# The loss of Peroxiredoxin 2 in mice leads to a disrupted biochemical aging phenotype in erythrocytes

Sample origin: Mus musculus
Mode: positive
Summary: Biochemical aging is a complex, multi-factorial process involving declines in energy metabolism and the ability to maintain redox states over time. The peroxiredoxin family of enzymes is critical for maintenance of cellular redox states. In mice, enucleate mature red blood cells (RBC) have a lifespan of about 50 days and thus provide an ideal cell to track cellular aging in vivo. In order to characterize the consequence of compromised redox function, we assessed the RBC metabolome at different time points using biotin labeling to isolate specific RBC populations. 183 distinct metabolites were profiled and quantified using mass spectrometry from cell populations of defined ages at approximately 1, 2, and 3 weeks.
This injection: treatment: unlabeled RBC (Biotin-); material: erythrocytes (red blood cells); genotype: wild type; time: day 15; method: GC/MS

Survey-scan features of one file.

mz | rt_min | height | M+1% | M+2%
226.5 | 9.57 | 4.3e5 | - | -
145.1 | 9.72 | 2.1e6 | 14 | -
72.1 | 9.72 | 7.3e5 | - | -
270.1 | 9.72 | 4.5e5 | - | -
227.2 | 9.72 | 3.9e5 | 17 | 19
115.2 | 9.72 | 3.1e5 | - | -
98.1 | 9.72 | 3.0e5 | - | -
185.2 | 9.72 | 2.9e5 | 18 | -
73.0 | 9.73 | 1.5e7 | - | -
271.2 | 9.73 | 1.0e7 | 20 | 6
117.0 | 9.73 | 9.8e6 | 10 | 4
75.0 | 9.73 | 8.9e6 | 7 | 4
129.1 | 9.73 | 4.2e6 | 17 | -
132.1 | 9.73 | 2.7e6 | - | -
55.1 | 9.73 | 2.2e6 | - | -
74.1 | 9.73 | 1.9e6 | - | -
131.1 | 9.73 | 1.7e6 | - | -
116.1 | 9.73 | 1.1e6 | - | -
69.1 | 9.73 | 1.0e6 | - | -
57.1 | 9.73 | 7.2e5 | - | -
133.1 | 9.73 | 6.0e5 | - | -
61.0 | 9.73 | 5.8e5 | 7 | 7
201.2 | 9.73 | 5.0e5 | 22 | 10
71.1 | 9.73 | 4.4e5 | - | -
81.1 | 9.73 | 4.3e5 | - | -
67.1 | 9.73 | 4.1e5 | - | -
56.1 | 9.73 | 3.7e5 | - | -
83.1 | 9.73 | 3.6e5 | - | -
95.1 | 9.73 | 3.5e5 | - | -
70.1 | 9.73 | 3.3e5 | - | -
269.3 | 9.73 | 3.2e5 | - | -
357.2 | 9.75 | 9.1e5 | 31 | 19
299.1 | 9.75 | 1.1e6 | 27 | 18
147.1 | 9.75 | 7.3e5 | 16 | -
253.1 | 9.83 | 7.8e5 | 26 | 14
156.1 | 9.85 | 8.6e5 | 20 | 10
155.2 | 9.85 | 4.2e5 | - | -
73.0 | 9.85 | 1.3e6 | 11 | 29
299.1 | 10.03 | 1.2e6 | - | -
225.1 | 10.03 | 8.3e5 | - | -
357.2 | 10.03 | 7.1e5 | - | -
211.1 | 10.03 | 6.2e5 | - | -
387.2 | 10.03 | 4.2e5 | 39 | -
301.2 | 10.03 | 3.7e5 | - | -
358.1 | 10.03 | 3.5e5 | 32 | -
73.0 | 10.04 | 2.0e7 | 8 | 8
218.1 | 10.04 | 1.8e7 | 20 | 7
226.1 | 10.04 | 7.6e6 | 23 | -
147.1 | 10.04 | 3.9e6 | 19 | 7
228.1 | 10.04 | 2.5e6 | 17 | 3
217.2 | 10.04 | 2.0e6 | - | -
100.1 | 10.04 | 1.8e6 | - | -
300.1 | 10.04 | 1.1e6 | - | -
125.0 | 10.04 | 7.9e5 | 14 | -
59.1 | 10.04 | 6.1e5 | - | -
101.1 | 10.04 | 5.3e5 | - | -
133.1 | 10.04 | 5.1e5 | - | -
145.8 | 10.04 | 4.8e5 | - | -
132.1 | 10.04 | 4.0e5 | - | -
130.1 | 10.04 | 4.0e5 | - | -
131.1 | 10.04 | 3.8e5 | - | -
302.1 | 10.04 | 3.6e5 | - | -
127.0 | 10.04 | 3.4e5 | 18 | 28
103.0 | 10.04 | 3.1e5 | - | -
215.8 | 10.04 | 3.0e5 | - | -
71.1 | 10.04 | 2.9e5 | - | -
99.3 | 10.04 | 3.4e5 | - | -
146.4 | 10.04 | 3.1e5 | - | -
72.2 | 10.05 | 1.2e6 | - | -
73.1 | 10.12 | 8.2e5 | - | -
142.1 | 10.13 | 7.7e5 | 15 | 10
174.1 | 10.13 | 3.2e5 | - | -
174.3 | 10.13 | 3.1e5 | - | -
73.1 | 10.52 | 1.1e6 | 8 | -
92.1 | 10.61 | 3.3e6 | 11 | 1
91.1 | 10.61 | 2.6e6 | - | -
246.3 | 10.61 | 5.2e5 | 25 | -
57.1 | 10.61 | 3.7e5 | 10 | -
133.2 | 10.61 | 3.1e5 | - | -
73.0 | 10.74 | 3.6e6 | 12 | 8
174.1 | 10.74 | 2.3e6 | - | -
317.2 | 10.74 | 1.8e6 | 29 | 16
156.1 | 10.74 | 1.1e6 | 14 | 8
128.1 | 10.74 | 8.0e5 | - | -
147.1 | 10.74 | 6.0e5 | - | -
175.2 | 10.74 | 5.2e5 | - | -
230.2 | 10.74 | 5.1e5 | - | -
72.2 | 10.74 | 4.7e5 | - | -
100.1 | 10.74 | 3.8e5 | - | -
73.0 | 11.36 | 1.8e6 | - | -
117.0 | 11.36 | 1.7e6 | 11 | 5
313.3 | 11.36 | 1.4e6 | 17 | 6
75.0 | 11.36 | 1.1e6 | 9 | 12
129.2 | 11.36 | 6.4e5 | - | -
132.1 | 11.36 | 5.3e5 | - | -
145.1 | 11.36 | 4.8e5 | - | -
55.1 | 11.36 | 3.8e5 | 11 | -
128.7 | 11.37 | 3.8e5 | - | -
73.1 | 11.54 | 1.1e6 | - | -
217.2 | 11.54 | 7.4e5 | - | -
147.1 | 11.54 | 6.8e5 | 17 | -
305.2 | 11.54 | 6.1e5 | - | -
318.2 | 11.54 | 3.6e5 | 27 | 17
204.2 | 11.54 | 3.0e5 | - | -
191.3 | 11.55 | 3.5e5 | 20 | -
92.1 | 11.62 | 4.7e6 | 8 | 1
91.1 | 11.62 | 3.6e6 | - | -
274.3 | 11.62 | 6.7e5 | 28 | -
57.1 | 11.62 | 4.5e5 | 6 | -
105.0 | 11.62 | 4.1e5 | - | -
55.1 | 11.62 | 4.0e5 | - | -
133.1 | 11.62 | 3.7e5 | - | -
90.0 | 11.62 | 3.0e5 | - | -
71.1 | 11.62 | 2.9e5 | - | -
299.1 | 11.93 | 1.4e6 | 25 | 14
73.1 | 11.93 | 1.2e6 | 10 | -
211.1 | 11.93 | 6.5e5 | 15 | -
297.1 | 11.93 | 5.3e5 | - | -
315.1 | 11.93 | 3.6e5 | 26 | -
73.0 | 12.02 | 8.7e5 | 10 | -
75.0 | 12.06 | 5.3e5 | 8 | -
117.0 | 12.06 | 3.0e5 | 11 | 19
73.0 | 12.16 | 1.6e6 | 13 | -
117.1 | 12.16 | 1.1e6 | 13 | 4
341.3 | 12.16 | 9.0e5 | 21 | 4
75.1 | 12.16 | 8.5e5 | 9 | 13
129.0 | 12.16 | 4.8e5 | 14 | -
132.1 | 12.16 | 3.9e5 | - | -
145.1 | 12.16 | 3.5e5 | - | -
55.1 | 12.16 | 3.2e5 | - | -
116.1 | 12.20 | 3.9e5 | - | -
174.2 | 12.20 | 3.2e5 | 19 | 17
92.1 | 12.41 | 3.9e6 | 7 | 2
91.1 | 12.41 | 2.2e6 | - | -
302.4 | 12.41 | 6.7e5 | 27 | -
57.1 | 12.41 | 4.1e5 | 10 | -
133.0 | 12.41 | 4.0e5 | - | -
105.2 | 12.41 | 3.6e5 | - | -
104.1 | 12.41 | 2.9e5 | - | -
73.0 | 12.60 | 6.6e5 | - | -
75.1 | 12.60 | 4.6e5 | 11 | 22
147.1 | 12.62 | 3.5e5 | - | -
258.2 | 12.63 | 4.4e5 | 22 | 13
92.1 | 13.07 | 4.0e6 | 10 | 3
91.1 | 13.07 | 2.8e6 | - | -
57.1 | 13.07 | 5.6e5 | 6 | -
330.4 | 13.07 | 4.9e5 | 31 | -
133.2 | 13.07 | 3.7e5 | - | -
73.1 | 13.37 | 9.6e5 | 12 | -
147.2 | 14.20 | 3.8e5 | - | -
72.5 | 14.39 | 3.1e5 | - | -
206.5 | 14.63 | 7.2e5 | - | -
72.5 | 14.64 | 4.2e5 | - | -
192.2 | 14.71 | 3.4e5 | - | -
333.4 | 14.71 | 2.3e6 | 25 | 6
374.4 | 14.71 | 2.1e6 | 30 | 5
359.4 | 14.71 | 1.7e6 | 30 | 7
373.4 | 14.71 | 1.4e6 | - | -
261.3 | 14.71 | 8.3e5 | 29 | 13
332.4 | 14.71 | 7.7e5 | - | -
150.2 | 14.71 | 7.4e5 | - | -
166.2 | 14.71 | 6.3e5 | - | -
139.2 | 14.71 | 6.1e5 | - | -
126.2 | 14.71 | 5.8e5 | - | -
218.3 | 14.71 | 5.3e5 | - | -
221.2 | 14.71 | 5.0e5 | - | -
372.4 | 14.71 | 4.5e5 | - | -
449.4 | 14.71 | 3.8e5 | 29 | -
464.5 | 14.71 | 3.6e5 | 27 | 9
190.3 | 14.71 | 3.1e5 | - | -
131.1 | 14.72 | 4.2e6 | - | -
151.2 | 14.72 | 1.1e6 | - | -
125.2 | 14.72 | 1.1e6 | - | -
219.3 | 14.72 | 1.0e6 | - | -
76.1 | 14.72 | 1.0e6 | - | -
165.2 | 14.72 | 9.7e5 | - | -
113.1 | 14.72 | 7.9e5 | - | -
193.2 | 14.72 | 6.5e5 | - | -
164.2 | 14.72 | 6.3e5 | - | -
124.2 | 14.72 | 6.2e5 | - | -
136.2 | 14.72 | 6.0e5 | - | -
260.3 | 14.72 | 5.5e5 | - | -
358.5 | 14.72 | 5.2e5 | - | -
112.2 | 14.72 | 5.2e5 | - | -
153.2 | 14.72 | 4.7e5 | - | -
152.2 | 14.72 | 4.6e5 | - | -
167.2 | 14.72 | 4.6e5 | - | -
220.3 | 14.72 | 4.4e5 | - | -
204.2 | 14.72 | 3.6e5 | - | -
138.2 | 14.72 | 3.5e5 | - | -
98.2 | 14.72 | 3.4e5 | - | -
99.2 | 14.72 | 3.3e5 | - | -
177.2 | 14.72 | 8.1e5 | - | -
179.2 | 14.72 | 4.2e5 | - | -
78.2 | 14.72 | 3.3e5 | - | -
73.0 | 14.73 | 1.2e7 | 11 | -
329.4 | 14.73 | 1.1e7 | 24 | 4
75.0 | 14.73 | 6.9e6 | - | -
368.4 | 14.73 | 6.1e6 | 30 | 5
95.1 | 14.73 | 5.6e6 | 13 | 27
353.4 | 14.73 | 4.9e6 | 26 | 6
121.1 | 14.73 | 4.6e6 | - | -
81.1 | 14.73 | 3.8e6 | - | -
69.1 | 14.73 | 3.7e6 | - | -
105.1 | 14.73 | 3.4e6 | - | -
71.1 | 14.73 | 3.3e6 | - | -
328.4 | 14.73 | 3.3e6 | - | -
147.1 | 14.73 | 3.2e6 | - | -
109.1 | 14.73 | 3.0e6 | - | -
159.2 | 14.73 | 2.9e6 | - | -
135.2 | 14.73 | 2.3e6 | - | -
161.2 | 14.73 | 2.2e6 | - | -
247.3 | 14.73 | 2.2e6 | 24 | 9
255.3 | 14.73 | 2.2e6 | 24 | 9
213.2 | 14.73 | 2.1e6 | - | -
83.1 | 14.73 | 2.1e6 | 14 | 28
458.4 | 14.73 | 1.9e6 | 33 | 9
123.1 | 14.73 | 1.7e6 | - | -
160.2 | 14.73 | 1.7e6 | - | -
149.2 | 14.73 | 1.5e6 | - | -
163.2 | 14.73 | 1.5e6 | - | -
132.2 | 14.73 | 1.3e6 | - | -
327.3 | 14.73 | 1.3e6 | - | -
72.1 | 14.73 | 1.2e6 | - | -
148.2 | 14.73 | 1.2e6 | - | -
128.0 | 14.73 | 1.2e6 | - | -
217.2 | 14.73 | 1.2e6 | - | -
144.2 | 14.73 | 1.2e6 | - | -
203.3 | 14.73 | 1.2e6 | - | -
108.2 | 14.73 | 1.2e6 | - | -
118.2 | 14.73 | 1.2e6 | - | -
275.3 | 14.73 | 1.1e6 | 27 | -
157.1 | 14.73 | 1.1e6 | - | -
443.4 | 14.73 | 1.1e6 | 35 | 10
326.4 | 14.73 | 1.1e6 | - | -
173.2 | 14.73 | 1.1e6 | - | -
134.2 | 14.73 | 1.1e6 | - | -
106.1 | 14.73 | 1.1e6 | - | -
122.2 | 14.73 | 1.0e6 | - | -
94.1 | 14.73 | 1.0e6 | - | -
111.1 | 14.73 | 1.0e6 | - | -
175.2 | 14.73 | 9.8e5 | - | -
201.3 | 14.73 | 9.7e5 | - | -
158.2 | 14.73 | 9.4e5 | - | -
233.3 | 14.73 | 9.2e5 | - | -
56.2 | 14.73 | 8.8e5 | - | -
205.3 | 14.73 | 7.7e5 | - | -
171.2 | 14.73 | 7.7e5 | - | -
187.2 | 14.73 | 7.7e5 | - | -
70.2 | 14.73 | 7.7e5 | - | -
367.4 | 14.73 | 7.6e5 | - | -
246.3 | 14.73 | 7.4e5 | - | -
259.3 | 14.73 | 7.3e5 | - | -
162.2 | 14.73 | 7.1e5 | - | -
301.3 | 14.73 | 7.1e5 | - | -
191.2 | 14.73 | 7.0e5 | - | -
137.2 | 14.73 | 6.9e5 | - | -
127.1 | 14.73 | 6.8e5 | - | -
82.1 | 14.73 | 6.5e5 | - | -
110.2 | 14.73 | 6.1e5 | - | -
104.2 | 14.73 | 5.9e5 | - | -
274.3 | 14.73 | 5.5e5 | - | -
169.2 | 14.73 | 5.4e5 | - | -
229.2 | 14.73 | 5.1e5 | - | -
80.1 | 14.73 | 5.0e5 | - | -
174.2 | 14.73 | 5.0e5 | - | -
200.3 | 14.73 | 4.9e5 | - | -
245.3 | 14.73 | 4.9e5 | - | -
352.2 | 14.73 | 4.8e5 | - | -
156.1 | 14.73 | 4.7e5 | - | -
197.3 | 14.73 | 4.5e5 | - | -
366.6 | 14.73 | 4.4e5 | - | -
227.3 | 14.73 | 4.0e5 | - | -
325.1 | 14.73 | 3.9e5 | - | -
228.3 | 14.73 | 3.9e5 | - | -
216.2 | 14.73 | 3.9e5 | - | -
202.3 | 14.73 | 3.8e5 | - | -
101.1 | 14.73 | 3.8e5 | - | -
176.3 | 14.73 | 3.6e5 | - | -
186.3 | 14.73 | 3.4e5 | - | -
181.2 | 14.73 | 3.4e5 | - | -
141.1 | 14.73 | 3.3e5 | - | -
188.3 | 14.73 | 3.2e5 | - | -
198.2 | 14.73 | 3.2e5 | - | -
231.2 | 14.73 | 3.1e5 | - | -
241.2 | 14.73 | 3.0e5 | - | -
234.3 | 14.73 | 2.9e5 | - | -
89.1 | 14.73 | 2.9e5 | - | -
129.0 | 14.73 | 1.8e7 | 16 | -
119.1 | 14.73 | 5.0e6 | - | -
57.1 | 14.73 | 4.5e6 | 5 | 7
107.1 | 14.73 | 4.4e6 | - | -
145.1 | 14.73 | 4.4e6 | - | -
55.1 | 14.73 | 4.2e6 | - | -
93.1 | 14.73 | 3.2e6 | - | -
133.1 | 14.73 | 3.1e6 | - | -
91.1 | 14.73 | 3.0e6 | - | -
120.1 | 14.73 | 2.9e6 | - | -
67.1 | 14.73 | 2.6e6 | - | -
143.2 | 14.73 | 2.5e6 | - | -
79.1 | 14.73 | 2.4e6 | - | -
117.1 | 14.73 | 1.9e6 | - | -
146.2 | 14.73 | 1.5e6 | - | -
199.2 | 14.73 | 1.1e6 | - | -
155.1 | 14.73 | 1.0e6 | - | -
185.2 | 14.73 | 9.8e5 | - | -
189.3 | 14.73 | 9.7e5 | - | -
92.2 | 14.73 | 9.4e5 | - | -
77.1 | 14.73 | 8.9e5 | - | -
215.2 | 14.73 | 8.6e5 | - | -
214.2 | 14.73 | 7.5e5 | - | -
115.1 | 14.73 | 7.1e5 | - | -
206.3 | 14.73 | 6.9e5 | - | -
68.2 | 14.73 | 6.2e5 | - | -
116.1 | 14.73 | 6.0e5 | - | -
273.3 | 14.73 | 5.8e5 | - | -
172.2 | 14.73 | 5.6e5 | - | -
142.3 | 14.73 | 5.6e5 | - | -
196.2 | 14.73 | 4.9e5 | - | -
340.4 | 14.73 | 4.8e5 | - | -
53.1 | 14.73 | 4.1e5 | - | -
195.2 | 14.73 | 4.0e5 | - | -
103.2 | 14.73 | 3.9e5 | - | -
212.2 | 14.73 | 3.8e5 | - | -
283.1 | 14.73 | 3.5e5 | 27 | -
183.2 | 14.73 | 3.4e5 | - | -
61.1 | 14.73 | 3.1e5 | - | -
184.3 | 14.73 | 2.9e5 | - | -
72.6 | 14.86 | 5.6e5 | - | -
206.6 | 14.94 | 7.6e5 | - | -
206.2 | 15.01 | 3.2e5 | - | -
206.2 | 15.22 | 3.3e5 | - | -
206.4 | 15.32 | 3.4e5 | - | -
206.3 | 15.45 | 2.9e5 | - | -
193.1 | 15.54 | 3.0e5 | - | -
147.1 | 15.75 | 5.7e5 | - | -
311.3 | 15.92 | 3.3e5 | 30 | -
206.4 | 15.94 | 3.5e5 | - | -
206.1 | 15.98 | 3.6e5 | - | -
72.5 | 16.06 | 3.9e5 | - | -
206.1 | 16.10 | 3.3e5 | - | -
206.5 | 16.32 | 6.4e5 | - | -
311.3 | 16.40 | 6.5e5 | 26 | 9
72.5 | 16.43 | 3.3e5 | - | -
341.1 | 16.46 | 4.4e5 | - | -
206.3 | 16.49 | 3.5e5 | - | -
280.5 | 16.53 | 3.0e5 | - | -
206.1 | 16.62 | 3.2e5 | - | -
206.6 | 16.81 | 6.0e5 | - | -
191.1 | 17.06 | 3.7e5 | - | -
206.2 | 17.15 | 3.1e5 | - | -
146.6 | 17.22 | 3.2e5 | - | -
206.6 | 17.33 | 6.4e5 | - | -
311.3 | 17.40 | 3.7e5 | 24 | 14
206.3 | 17.44 | 3.4e5 | - | -
206.2 | 17.63 | 3.2e5 | - | -
206.3 | 17.73 | 3.2e5 | - | -
206.3 | 17.83 | 3.7e5 | - | -
72.4 | 17.94 | 2.9e5 | - | -
206.4 | 17.94 | 3.4e5 | - | -
